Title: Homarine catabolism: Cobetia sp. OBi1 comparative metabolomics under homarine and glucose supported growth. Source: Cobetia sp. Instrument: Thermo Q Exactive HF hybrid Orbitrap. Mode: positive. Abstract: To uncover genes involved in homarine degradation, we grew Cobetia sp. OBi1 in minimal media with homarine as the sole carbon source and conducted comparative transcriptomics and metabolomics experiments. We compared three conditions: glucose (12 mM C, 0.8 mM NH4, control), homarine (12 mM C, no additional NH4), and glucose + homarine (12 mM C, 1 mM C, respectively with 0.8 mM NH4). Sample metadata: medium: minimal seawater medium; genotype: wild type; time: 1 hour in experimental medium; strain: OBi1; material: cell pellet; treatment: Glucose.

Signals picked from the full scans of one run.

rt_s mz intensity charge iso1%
544 220.169 8.2e3 - -
545 60.058 6.6e4 - -
545 69.045 4.0e4 - -
545 84.056 3.2e4 - -
545 194.048 1.8e4 - -
545 869.080 1.7e4 - -
545 716.561 1.5e4 - -
545 120.096 1.5e4 - -
545 148.112 1.1e4 - -
545 181.127 1.1e4 - -
545 239.149 9.7e3 - -
546 107.090 1.8e4 - -
546 143.064 1.5e4 - -
546 183.996 1.4e4 - -
546 172.152 1.4e4 - -
546 128.143 1.2e4 - -
546 212.212 1.2e4 - -
546 150.091 9.3e3 - -
546 75.097 9.1e3 - -
547 388.117 5.2e4 - -
547 110.060 5.1e4 - -
547 306.081 4.2e4 - -
547 209.043 4.0e4 - -
547 157.097 2.7e4 - -
547 764.096 2.4e4 - -
547 314.544 2.0e4 - -
547 397.045 1.8e4 - -
547 578.573 1.6e4 - -
547 762.098 1.4e4 - -
547 168.158 1.4e4 - -
547 725.049 1.3e4 - -
547 91.042 1.3e4 - -
547 107.071 1.3e4 - -
547 556.534 9.7e3 - -
547 226.053 9.6e3 - -
547 140.082 8.5e3 - -
548 153.054 5.7e4 - -
548 73.077 4.8e4 - -
548 139.018 3.4e4 - -
548 388.072 1.7e4 - -
548 60.067 1.7e4 - -
548 193.083 1.3e4 - -
548 210.058 1.2e4 - -
548 126.128 1.1e4 - -
548 157.029 4.1e4 - -
548 182.033 1.4e4 - -
548 113.026 1.2e4 - -
549 156.045 5.6e4 - -
549 110.035 5.2e4 - -
549 548.066 1.5e4 - -
549 169.093 1.4e4 - -
550 288.087 6.1e4 - -
550 311.548 4.0e4 - -
550 252.144 3.8e4 - -
550 313.546 3.2e4 - -
550 95.050 3.1e4 - -
550 660.063 3.0e4 - -
550 366.548 2.8e4 - -
550 416.556 2.2e4 - -
550 443.057 1.8e4 - -
550 183.035 1.4e4 - -
550 342.152 1.3e4 - -
550 556.554 1.3e4 - -
550 473.554 1.2e4 - -
551 872.076 5.7e4 - -
551 874.073 5.3e4 - -
551 817.076 4.1e4 - -
551 270.148 2.9e4 - -
551 147.044 2.8e4 - -
551 715.563 2.4e4 - -
551 378.133 2.3e4 - -
551 449.049 2.2e4 - -
551 579.570 2.1e4 - -
551 710.570 1.8e4 - -
551 577.572 1.7e4 - -
551 611.054 1.5e4 - -
551 390.054 1.0e4 - -
551 505.048 1.0e4 - -
552 105.090 4.3e4 - -
552 100.087 2.2e4 - -
552 610.055 1.8e4 - -
553 447.052 4.6e4 - -
553 871.077 4.4e4 - -
553 115.087 4.2e4 - -
553 73.035 2.8e4 - -
554 722.016 3.3e4 - -
554 552.559 3.2e4 - -
555 84.058 7.5e4 - -
556 344.041 5.2e4 - -
582 344.042 8.0e4 - -
582 603.066 8.6e4 - -
582 88.113 8.2e4 - -
582 551.561 7.8e4 - -
582 289.041 5.7e4 - -
583 872.075 7.7e4 - -
583 660.064 6.6e4 - -
583 73.035 6.2e4 - -
583 232.044 5.6e4 - -
583 310.550 4.1e4 - -
584 98.073 5.6e4 - -
